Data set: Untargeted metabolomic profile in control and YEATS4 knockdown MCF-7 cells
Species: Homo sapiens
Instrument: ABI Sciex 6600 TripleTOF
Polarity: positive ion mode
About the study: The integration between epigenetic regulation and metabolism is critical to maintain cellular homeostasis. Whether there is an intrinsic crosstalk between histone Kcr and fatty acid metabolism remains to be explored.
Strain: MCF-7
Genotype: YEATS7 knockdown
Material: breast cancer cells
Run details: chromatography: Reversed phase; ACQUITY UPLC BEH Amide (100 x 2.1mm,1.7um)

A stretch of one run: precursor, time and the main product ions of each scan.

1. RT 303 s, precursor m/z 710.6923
176.884   47%; 178.878   28%; 356.867   19%; 370.768   28%; 372.759   37%; 412.772   19%; 414.776   28%; 416.874   37%; 444.719   19%; 446.709   19%; 448.386   19%; 452.718   93%; 454.729   19%; 468.753   37%; 470.739   100%; 508.680   37%; 512.736   37%; 550.691   66%

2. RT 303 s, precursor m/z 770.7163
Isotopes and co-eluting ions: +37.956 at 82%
176.879   54%; 178.882   11%; 332.831   11%; 370.776   19%; 372.762   15%; 412.772   30%; 414.782   45%; 416.777   11%; 452.721   28%; 468.741   92%; 470.758   51%; 510.759   24%; 512.758   96%; 550.701   77%; 566.732   100%; 568.718   50%; 610.733   15%; 648.668   23%

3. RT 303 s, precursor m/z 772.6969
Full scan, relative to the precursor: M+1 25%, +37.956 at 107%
176.880   34%; 178.878   10%; 370.765   8%; 372.767   8%; 414.774   15%; 452.715   23%; 468.750   16%; 470.745   29%; 508.693   15%; 512.765   13%; 514.752   15%; 550.694   100%; 552.701   29%; 566.742   19%; 568.731   37%; 570.720   10%; 606.659   21%; 648.679   15%

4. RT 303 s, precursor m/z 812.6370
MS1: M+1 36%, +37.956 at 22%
176.884   42%; 428.824   11%; 454.708   11%; 510.692   33%; 514.756   16%; 550.697   16%; 552.691   34%; 554.705   22%; 590.639   70%; 592.642   22%; 594.772   16%; 606.676   16%; 608.662   100%; 646.619   16%; 648.675   16%; 652.676   16%; 688.598   37%; 706.641   27%

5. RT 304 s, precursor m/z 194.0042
40.965   100%; 42.996   33%; 63.091   29%; 70.954   29%; 71.917   29%; 72.021   33%; 72.945   29%; 74.923   29%; 79.963   29%; 81.969   29%; 82.933   29%; 94.933   67%; 119.027   29%; 124.081   29%; 125.954   29%; 132.164   33%; 146.040   33%; 183.222   33%

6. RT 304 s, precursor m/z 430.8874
136.944   100%; 234.922   7%

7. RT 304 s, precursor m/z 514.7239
94.933   9%; 136.942   48%; 138.941   6%; 176.877   100%; 178.878   17%; 218.951   6%; 220.914   6%; 234.920   15%; 236.919   6%; 274.917   6%; 314.797   12%; 316.790   15%; 318.791   6%; 318.899   9%; 338.062   6%; 349.674   6%; 372.765   9%; 452.727   12%

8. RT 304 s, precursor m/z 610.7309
85.012   7%; 136.942   66%; 154.893   7%; 176.880   69%; 178.878   20%; 180.875   14%; 206.757   7%; 218.955   20%; 222.092   7%; 234.924   84%; 314.812   45%; 316.800   41%; 370.768   100%; 412.772   27%; 414.768   39%; 452.733   14%; 465.743   14%; 468.747   14%

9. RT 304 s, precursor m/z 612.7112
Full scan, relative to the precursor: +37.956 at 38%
138.947   4%; 160.906   4%; 176.877   100%; 178.877   12%; 179.857   4%; 234.924   12%; 314.799   12%; 316.795   20%; 318.899   12%; 356.867   12%; 370.768   16%; 372.765   40%; 414.782   16%; 416.751   8%; 416.891   12%; 426.798   8%; 452.721   53%; 590.636   8%

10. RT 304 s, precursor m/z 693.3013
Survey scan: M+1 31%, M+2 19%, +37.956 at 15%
176.880   2%; 412.772   1%; 607.265   1%; 619.268   2%; 631.255   4%; 647.248   1%; 649.270   21%; 663.285   1%; 669.300   1%; 675.287   3%; 691.171   1%; 693.304   100%

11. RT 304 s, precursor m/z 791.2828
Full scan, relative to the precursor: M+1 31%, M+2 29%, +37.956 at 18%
176.880   5%; 178.877   2%; 631.273   2%; 649.273   16%; 657.211   4%; 675.283   3%; 691.145   2%; 693.297   81%; 701.246   100%; 713.254   3%; 731.251   5%

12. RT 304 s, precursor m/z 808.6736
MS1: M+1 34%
176.879   40%; 452.718   14%; 470.751   14%; 512.758   11%; 550.694   100%; 552.695   14%; 566.722   14%; 568.711   34%; 591.637   14%; 592.625   11%; 593.638   18%; 606.676   23%; 610.737   11%; 612.742   11%; 648.679   37%; 666.707   18%; 693.289   39%; 701.238   58%

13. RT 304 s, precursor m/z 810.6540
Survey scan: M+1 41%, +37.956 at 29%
176.880   32%; 178.873   9%; 266.886   9%; 396.809   9%; 452.715   9%; 508.687   23%; 550.697   27%; 552.708   73%; 554.798   18%; 568.714   14%; 570.734   14%; 590.636   18%; 592.769   14%; 606.670   100%; 608.665   18%; 650.692   30%; 688.616   14%; 704.640   18%

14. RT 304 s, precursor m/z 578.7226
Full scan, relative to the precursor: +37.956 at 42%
94.934   7%; 111.991   7%; 151.096   7%; 176.888   34%; 177.880   7%; 178.879   27%; 180.873   7%; 198.111   7%; 207.758   7%; 222.834   7%; 224.825   7%; 314.817   14%; 316.817   14%; 332.826   14%; 372.765   14%; 374.770   20%; 454.712   100%; 456.710   14%

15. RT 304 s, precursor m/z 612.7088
138.921   5%; 176.879   100%; 178.879   15%; 234.924   15%; 316.797   28%; 318.894   25%; 356.872   25%; 370.768   28%; 372.773   42%; 414.742   15%; 416.771   10%; 416.877   10%; 428.806   10%; 444.707   10%; 452.712   61%; 454.682   10%; 470.718   20%; 550.737   10%

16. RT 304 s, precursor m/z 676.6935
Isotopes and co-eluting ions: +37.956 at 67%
76.940   3%; 116.849   3%; 174.810   3%; 176.882   43%; 178.880   10%; 372.778   7%; 374.767   14%; 416.780   7%; 452.715   38%; 454.712   91%; 456.716   10%; 470.746   14%; 472.742   14%; 508.681   100%; 510.686   14%; 552.695   17%; 554.699   7%; 640.604   7%

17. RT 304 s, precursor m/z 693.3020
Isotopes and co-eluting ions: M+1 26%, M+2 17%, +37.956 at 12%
176.880   1%; 619.258   2%; 631.255   4%; 649.266   20%; 675.291   2%; 693.301   100%

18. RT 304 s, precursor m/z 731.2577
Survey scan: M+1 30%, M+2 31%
176.880   28%; 178.879   6%; 314.802   4%; 330.837   4%; 332.824   6%; 370.784   4%; 372.862   4%; 374.846   4%; 412.776   17%; 468.750   8%; 510.743   8%; 511.766   6%; 619.265   6%; 649.274   33%; 657.223   10%; 675.287   8%; 693.305   100%; 701.254   56%

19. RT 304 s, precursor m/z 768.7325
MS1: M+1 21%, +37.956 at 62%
176.882   32%; 178.880   13%; 314.797   13%; 330.822   17%; 332.824   17%; 372.841   13%; 412.778   75%; 414.777   13%; 428.830   13%; 430.808   27%; 468.754   63%; 472.821   17%; 510.759   100%; 512.762   61%; 528.791   32%; 566.722   49%; 608.735   25%; 701.254   13%

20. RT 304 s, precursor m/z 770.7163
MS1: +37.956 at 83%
176.884   31%; 178.882   7%; 370.770   20%; 412.781   42%; 414.785   55%; 416.783   11%; 452.712   33%; 468.750   78%; 470.746   39%; 474.788   11%; 510.768   22%; 512.749   50%; 550.688   67%; 566.732   100%; 568.731   59%; 608.745   11%; 610.744   18%; 648.683   18%

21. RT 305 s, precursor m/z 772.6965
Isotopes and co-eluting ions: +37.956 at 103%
176.879   46%; 372.765   19%; 414.782   11%; 452.727   36%; 454.712   11%; 468.744   23%; 470.755   43%; 472.751   11%; 508.693   28%; 512.746   11%; 514.740   11%; 550.698   100%; 552.695   46%; 566.729   15%; 568.735   60%; 570.734   11%; 606.680   35%; 648.665   22%

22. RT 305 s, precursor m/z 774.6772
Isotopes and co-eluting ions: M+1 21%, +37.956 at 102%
176.882   60%; 178.875   23%; 452.706   18%; 454.718   37%; 470.746   28%; 472.730   18%; 508.674   61%; 510.679   23%; 550.685   27%; 552.708   100%; 554.712   18%; 568.724   14%; 570.727   27%; 590.639   38%; 591.637   14%; 606.659   69%; 608.665   35%; 650.671   18%

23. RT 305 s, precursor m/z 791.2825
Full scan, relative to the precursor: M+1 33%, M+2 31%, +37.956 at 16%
176.879   6%; 178.879   2%; 552.678   2%; 607.747   2%; 623.778   2%; 649.266   6%; 657.219   4%; 693.301   68%; 701.242   100%; 713.236   6%; 731.251   8%

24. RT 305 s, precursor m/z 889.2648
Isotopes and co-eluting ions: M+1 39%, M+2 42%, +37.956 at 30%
176.880   14%; 178.879   5%; 180.876   4%; 502.229   4%; 619.612   5%; 620.112   4%; 620.644   4%; 621.625   4%; 657.226   5%; 693.305   33%; 701.246   100%; 713.236   9%; 731.259   37%; 739.212   28%; 751.204   5%; 769.203   12%; 799.226   11%; 829.257   9%

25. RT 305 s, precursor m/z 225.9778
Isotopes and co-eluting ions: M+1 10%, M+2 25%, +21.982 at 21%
40.962   50%; 51.032   100%; 77.040   100%; 79.053   50%; 107.054   100%; 111.008   50%; 147.020   43%; 147.810   43%; 149.012   43%; 149.146   43%; 149.910   43%; 151.825   43%; 154.067   43%; 157.177   43%; 161.027   43%; 162.833   43%; 162.987   43%; 190.873   50%

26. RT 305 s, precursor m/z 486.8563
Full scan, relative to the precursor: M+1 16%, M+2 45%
42.047   8%; 43.913   8%; 45.049   8%; 49.013   8%; 56.047   8%; 94.934   100%; 104.049   8%; 136.942   41%; 138.941   16%; 176.879   58%; 192.908   24%; 206.002   8%; 213.989   8%; 222.821   8%; 224.831   16%; 225.844   8%; 236.147   8%; 372.770   16%

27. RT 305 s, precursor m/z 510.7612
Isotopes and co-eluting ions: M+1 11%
102.042   4%; 110.973   4%; 141.852   4%; 173.788   4%; 176.879   100%; 178.879   13%; 183.820   4%; 231.950   4%; 245.754   4%; 252.913   4%; 254.771   4%; 263.196   4%; 268.279   4%; 276.319   4%; 277.175   4%; 314.802   45%; 356.920   9%; 454.721   13%

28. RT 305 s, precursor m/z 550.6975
94.930   6%; 112.850   6%; 141.955   6%; 149.020   6%; 176.882   100%; 177.176   6%; 178.873   6%; 190.910   6%; 197.866   6%; 202.151   6%; 210.755   6%; 221.088   6%; 231.846   6%; 234.920   6%; 272.089   6%; 314.797   25%; 319.148   13%; 452.718   31%

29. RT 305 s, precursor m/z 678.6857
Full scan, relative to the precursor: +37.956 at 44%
100.987   8%; 171.839   4%; 172.174   4%; 176.882   19%; 177.940   4%; 178.884   8%; 180.880   8%; 206.058   4%; 214.270   4%; 376.770   8%; 452.721   8%; 454.724   22%; 456.734   16%; 472.745   8%; 508.674   8%; 510.686   100%; 512.676   12%; 554.682   8%

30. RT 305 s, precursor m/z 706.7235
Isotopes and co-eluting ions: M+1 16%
94.931   17%; 101.110   9%; 152.162   9%; 176.882   100%; 177.968   17%; 178.879   26%; 179.882   9%; 180.884   9%; 191.919   9%; 201.195   9%; 209.927   9%; 216.198   9%; 232.992   9%; 234.830   9%; 314.802   26%; 412.781   62%; 508.700   17%; 510.686   44%

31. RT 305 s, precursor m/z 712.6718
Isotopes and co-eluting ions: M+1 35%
142.158   11%; 147.948   11%; 176.884   56%; 178.879   34%; 184.043   11%; 215.946   23%; 256.276   11%; 412.781   23%; 418.885   23%; 452.712   45%; 454.715   65%; 472.754   23%; 508.677   100%; 526.650   34%; 526.753   34%; 550.694   34%; 552.682   79%; 606.680   23%

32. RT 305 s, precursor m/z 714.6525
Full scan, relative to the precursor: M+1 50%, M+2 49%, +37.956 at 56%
176.880   100%; 177.859   13%; 178.871   13%; 180.021   13%; 188.227   13%; 366.394   25%; 396.809   50%; 414.814   25%; 452.781   25%; 454.712   50%; 456.710   38%; 508.684   38%; 510.692   50%; 526.750   25%; 528.761   25%; 554.702   25%; 590.619   91%; 608.669   63%

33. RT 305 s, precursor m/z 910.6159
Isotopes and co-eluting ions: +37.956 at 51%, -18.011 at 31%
176.882   86%; 241.977   35%; 381.948   35%; 508.693   35%; 548.954   35%; 590.626   35%; 608.662   35%; 652.648   35%; 662.598   35%; 663.597   35%; 671.596   35%; 688.624   86%; 690.613   69%; 706.653   52%; 744.571   86%; 786.610   100%; 788.610   69%; 804.630   52%

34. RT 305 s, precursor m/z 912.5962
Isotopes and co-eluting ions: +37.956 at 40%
176.879   33%; 324.045   16%; 345.660   16%; 354.026   16%; 590.629   16%; 592.626   25%; 632.693   16%; 646.601   25%; 648.597   16%; 664.571   16%; 666.583   16%; 688.598   16%; 690.617   25%; 708.649   16%; 728.548   49%; 744.574   100%; 746.585   41%; 788.617   33%

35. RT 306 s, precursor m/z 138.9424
40.962   100%; 94.931   45%

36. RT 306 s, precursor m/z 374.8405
176.882   100%; 178.879   10%; 189.958   3%; 276.831   7%; 295.866   3%

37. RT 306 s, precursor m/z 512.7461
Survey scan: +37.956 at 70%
51.922   13%; 97.978   13%; 152.033   6%; 152.185   6%; 156.900   6%; 163.176   6%; 168.063   6%; 174.821   6%; 176.879   100%; 177.893   6%; 178.880   26%; 182.048   6%; 182.916   13%; 191.980   6%; 314.807   19%; 316.797   19%; 370.765   26%; 414.742   26%

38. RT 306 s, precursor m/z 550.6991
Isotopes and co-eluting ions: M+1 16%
126.058   8%; 164.046   8%; 176.880   100%; 179.946   8%; 201.798   8%; 221.017   8%; 241.128   8%; 245.180   8%; 253.904   8%; 257.227   8%; 260.975   8%; 273.897   8%; 280.726   8%; 314.799   34%; 316.805   17%; 354.794   17%; 452.718   81%; 492.048   17%

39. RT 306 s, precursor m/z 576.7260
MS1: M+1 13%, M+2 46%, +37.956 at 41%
94.930   9%; 137.033   4%; 138.924   4%; 144.855   4%; 173.875   4%; 176.880   100%; 177.970   4%; 178.873   13%; 223.166   9%; 314.804   18%; 316.805   9%; 320.893   9%; 334.876   9%; 370.768   22%; 372.770   38%; 380.941   9%; 452.718   94%; 475.141   9%

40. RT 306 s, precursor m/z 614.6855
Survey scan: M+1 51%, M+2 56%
119.142   7%; 135.157   7%; 176.879   34%; 178.879   20%; 180.886   7%; 184.996   7%; 230.241   14%; 314.854   20%; 316.805   14%; 370.762   14%; 372.751   14%; 374.754   14%; 446.704   14%; 452.724   100%; 454.718   41%; 472.708   14%; 508.687   34%; 594.444   14%

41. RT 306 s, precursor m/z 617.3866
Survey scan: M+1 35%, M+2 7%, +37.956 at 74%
86.096   1%; 152.109   1%; 176.882   1%; 178.884   1%; 181.990   1%; 225.129   1%; 253.177   2%; 382.229   1%; 396.784   1%; 399.257   1%; 417.259   1%; 418.894   1%; 452.715   1%; 498.322   1%; 555.384   1%; 599.381   1%; 615.466   1%; 617.382   100%

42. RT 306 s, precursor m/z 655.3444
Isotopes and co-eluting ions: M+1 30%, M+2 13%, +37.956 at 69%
122.084   1%; 176.882   2%; 291.286   1%; 298.128   1%; 536.289   1%; 593.307   1%; 611.314   4%; 613.331   1%; 617.382   17%; 637.340   2%; 638.319   1%; 655.347   100%

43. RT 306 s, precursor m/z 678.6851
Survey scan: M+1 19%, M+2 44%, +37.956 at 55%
135.115   4%; 151.100   4%; 154.896   4%; 158.892   4%; 163.115   4%; 176.884   21%; 178.877   8%; 272.121   4%; 272.947   4%; 274.791   4%; 281.306   4%; 285.928   4%; 452.712   13%; 454.718   21%; 456.716   17%; 510.673   100%; 512.679   13%; 554.715   8%

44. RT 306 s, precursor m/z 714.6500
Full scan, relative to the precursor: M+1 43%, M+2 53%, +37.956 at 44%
45.982   30%; 149.003   15%; 159.009   30%; 176.880   60%; 180.148   15%; 189.057   15%; 195.973   15%; 211.811   15%; 212.917   15%; 396.801   30%; 418.828   30%; 421.963   30%; 452.712   30%; 454.727   45%; 510.676   87%; 528.655   30%; 590.629   100%; 608.676   30%

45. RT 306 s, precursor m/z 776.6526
176.886   13%; 452.724   7%; 454.712   10%; 456.716   7%; 508.690   7%; 510.683   29%; 552.705   7%; 554.699   13%; 590.626   100%; 592.646   17%; 599.650   7%; 600.634   7%; 608.655   18%; 610.668   7%; 652.673   7%; 698.413   7%; 700.227   7%; 700.580   7%

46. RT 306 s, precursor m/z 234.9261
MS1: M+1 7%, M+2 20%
40.964   25%; 50.956   25%; 73.891   25%; 84.030   25%; 88.028   25%; 106.056   25%; 112.038   25%; 136.942   100%; 137.107   25%; 140.846   25%; 163.052   25%; 164.093   25%; 172.187   25%; 176.880   25%; 178.879   75%; 179.194   25%; 184.228   25%; 200.846   25%

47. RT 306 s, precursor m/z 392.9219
42.936   25%; 110.079   25%; 118.889   25%; 126.831   25%; 136.942   100%; 143.942   25%; 149.919   25%; 160.135   25%; 168.865   25%; 176.886   50%; 178.890   25%; 219.036   25%; 220.267   25%; 240.242   25%; 243.797   25%; 248.208   25%; 250.076   25%; 272.193   25%

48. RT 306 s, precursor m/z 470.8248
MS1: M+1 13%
74.935   5%; 93.063   5%; 136.939   5%; 165.039   5%; 169.897   5%; 174.923   5%; 176.877   100%; 178.203   5%; 178.879   15%; 196.867   5%; 206.256   5%; 218.091   5%; 220.965   5%; 226.766   5%; 240.977   5%; 244.177   5%; 248.226   5%; 316.812   10%

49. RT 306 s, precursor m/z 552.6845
54.975   7%; 57.068   7%; 116.852   7%; 118.949   7%; 132.986   7%; 176.884   85%; 178.884   22%; 188.171   7%; 221.866   7%; 234.985   7%; 257.802   7%; 288.868   7%; 308.846   7%; 314.794   22%; 316.795   15%; 318.313   7%; 452.721   100%; 454.715   30%

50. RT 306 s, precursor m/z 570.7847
84.942   17%; 131.049   17%; 135.074   17%; 140.958   17%; 144.087   17%; 146.084   17%; 176.880   85%; 178.880   34%; 181.013   17%; 250.919   17%; 251.139   17%; 276.829   34%; 278.966   17%; 282.240   17%; 330.835   51%; 374.811   100%; 506.347   34%; 560.047   34%

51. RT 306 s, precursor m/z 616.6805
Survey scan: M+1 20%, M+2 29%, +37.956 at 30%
173.886   20%; 176.880   100%; 178.882   60%; 192.984   20%; 198.024   20%; 255.894   20%; 282.039   20%; 298.825   40%; 314.847   40%; 320.910   20%; 334.415   20%; 336.990   20%; 396.795   60%; 399.243   40%; 454.715   100%; 456.731   40%; 509.407   40%; 510.683   40%

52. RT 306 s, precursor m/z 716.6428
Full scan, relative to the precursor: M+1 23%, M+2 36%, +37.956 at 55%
150.194   25%; 161.122   25%; 171.022   25%; 176.880   25%; 178.875   25%; 182.166   25%; 185.160   25%; 198.812   25%; 396.809   50%; 452.787   75%; 512.695   75%; 530.761   50%; 534.715   50%; 550.744   50%; 592.636   100%; 610.643   50%; 617.148   50%; 617.382   100%

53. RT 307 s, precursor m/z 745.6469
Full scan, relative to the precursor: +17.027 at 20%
170.122   20%; 176.879   100%; 177.880   20%; 178.888   40%; 179.008   20%; 186.050   20%; 200.176   20%; 208.170   20%; 209.175   20%; 222.905   20%; 273.033   20%; 283.091   20%; 301.013   20%; 303.052   20%; 306.883   20%; 311.169   20%; 338.944   40%; 701.816   40%

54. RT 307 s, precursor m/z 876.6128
166.059   10%; 172.137   5%; 176.879   15%; 178.875   5%; 193.775   5%; 264.259   10%; 590.629   10%; 592.636   15%; 646.605   100%; 648.597   35%; 659.606   10%; 660.599   10%; 661.615   10%; 669.595   10%; 690.606   54%; 692.594   25%; 708.623   10%; 871.984   10%

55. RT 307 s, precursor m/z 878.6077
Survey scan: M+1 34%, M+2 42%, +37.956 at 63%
176.884   25%; 203.059   8%; 210.172   8%; 313.084   16%; 483.571   16%; 592.632   16%; 633.627   16%; 646.626   16%; 648.590   100%; 650.614   25%; 660.592   16%; 661.600   25%; 662.602   16%; 690.628   16%; 692.617   33%; 694.600   16%; 808.790   16%; 862.341   16%

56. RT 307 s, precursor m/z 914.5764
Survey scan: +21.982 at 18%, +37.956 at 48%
176.882   26%; 178.088   13%; 178.882   13%; 205.808   13%; 207.074   13%; 215.890   13%; 414.410   26%; 632.697   26%; 648.622   26%; 692.605   39%; 710.641   26%; 728.555   65%; 729.553   26%; 730.560   52%; 746.570   100%; 748.618   26%; 790.592   26%; 852.482   26%

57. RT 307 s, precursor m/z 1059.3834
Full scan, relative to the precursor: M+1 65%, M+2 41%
154.875   4%; 178.203   2%; 189.238   2%; 191.169   2%; 191.842   2%; 206.181   2%; 231.236   2%; 234.188   2%; 357.919   4%; 650.452   4%; 728.548   4%; 780.520   4%; 781.522   6%; 782.544   4%; 811.530   4%; 843.348   4%; 961.246   4%; 1059.394   100%

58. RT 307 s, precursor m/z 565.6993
54.980   50%; 59.919   50%; 71.927   50%; 74.048   50%; 101.022   100%; 113.109   50%; 140.058   50%; 176.871   50%; 177.034   50%; 178.062   50%; 181.066   50%; 184.219   50%; 217.958   50%; 234.828   50%; 246.206   50%; 294.350   50%; 308.163   50%; 309.130   50%

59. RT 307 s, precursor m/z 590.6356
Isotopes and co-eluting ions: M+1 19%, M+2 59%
81.998   9%; 88.951   9%; 108.996   9%; 116.922   9%; 120.155   18%; 164.088   9%; 176.879   100%; 178.822   9%; 190.224   9%; 226.830   9%; 237.920   9%; 289.272   9%; 294.953   9%; 314.797   18%; 334.879   46%; 436.744   18%; 452.715   37%; 560.670   18%

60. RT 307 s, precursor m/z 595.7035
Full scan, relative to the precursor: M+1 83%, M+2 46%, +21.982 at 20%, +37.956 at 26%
59.012   25%; 119.878   25%; 146.179   25%; 161.891   25%; 163.963   25%; 166.870   25%; 176.881   100%; 178.873   50%; 187.100   25%; 212.798   50%; 229.230   25%; 230.280   25%; 234.034   25%; 239.840   25%; 261.234   25%; 263.166   25%; 268.876   25%; 272.857   25%
